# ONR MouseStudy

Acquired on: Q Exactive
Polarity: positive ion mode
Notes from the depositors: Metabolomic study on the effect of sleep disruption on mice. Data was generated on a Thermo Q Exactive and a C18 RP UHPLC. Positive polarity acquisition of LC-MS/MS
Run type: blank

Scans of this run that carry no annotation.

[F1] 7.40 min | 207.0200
[83.0605  149; 115.9640  315; 124.0869  242; 125.0706  37; 133.9745  88; 148.0867  170; 149.0709  112; 150.0663  51; 165.1135  1000; 165.9911  34; 166.0973  269; 166.1166  76; 167.0809  36; 184.0011  46; 190.0974  64]

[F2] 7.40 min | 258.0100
[87.9770  1000; 90.9765  57; 104.0082  725; 105.0036  78; 147.0136  165; 155.9642  30; 190.0194  238]

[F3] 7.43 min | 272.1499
[64.9778  22; 91.9263  21; 124.0866  21; 135.0026  30; 148.0867  28; 149.0707  60; 162.9979  54; 203.7683  16; 230.1400  498; 230.1627  19; 231.0864  17; 231.1233  239; 231.1432  39; 232.0693  258; 232.1263  18; 272.1498  1000]

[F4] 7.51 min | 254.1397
[64.9781  30; 82.0653  24; 172.0870  68; 184.8891  76; 194.0545  27; 195.0122  77; 214.0972  21; 254.1404  1000]

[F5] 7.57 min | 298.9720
[64.9779  37; 87.9771  167; 89.0597  112; 90.9766  337; 104.0081  97; 135.0027  46; 162.9977  1000; 164.0013  34; 184.8888  199; 190.0194  45; 230.9839  76]

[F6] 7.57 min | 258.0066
[80.9480  43; 87.9770  1000; 90.9766  84; 104.0083  789; 105.0035  87; 147.0140  186; 155.9645  52; 190.0198  210]

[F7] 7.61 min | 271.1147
[124.0868  82; 135.0030  166; 148.0872  42; 149.0709  41; 162.9980  119; 225.1097  39; 230.1400  941; 231.1239  429; 271.1148  1000]

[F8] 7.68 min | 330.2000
[83.0605  85; 90.9767  83; 124.0869  626; 125.0709  36; 125.0901  37; 148.0870  129; 165.1135  566; 166.0976  213; 166.1177  51; 207.1240  1000; 208.1272  114]

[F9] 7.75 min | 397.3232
[80.9478  57; 248.9000  39; 321.3283  33; 379.3138  1000; 379.3623  40; 380.3167  303; 397.3248  382]

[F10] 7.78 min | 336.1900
[84.9600  78; 140.8313  35; 149.0711  188; 164.9478  46; 171.9775  39; 200.8812  36; 213.1133  150; 218.8685  77; 228.8777  57; 230.8730  54; 232.9294  55; 246.8879  74; 270.8678  162; 271.8689  40; 272.8662  378; 278.1360  43; 288.8790  69; 290.8766  227; 295.1641  40; 308.8078  81; 308.9007  47; 314.8177  45; 318.7917  43; 336.1925  1000]
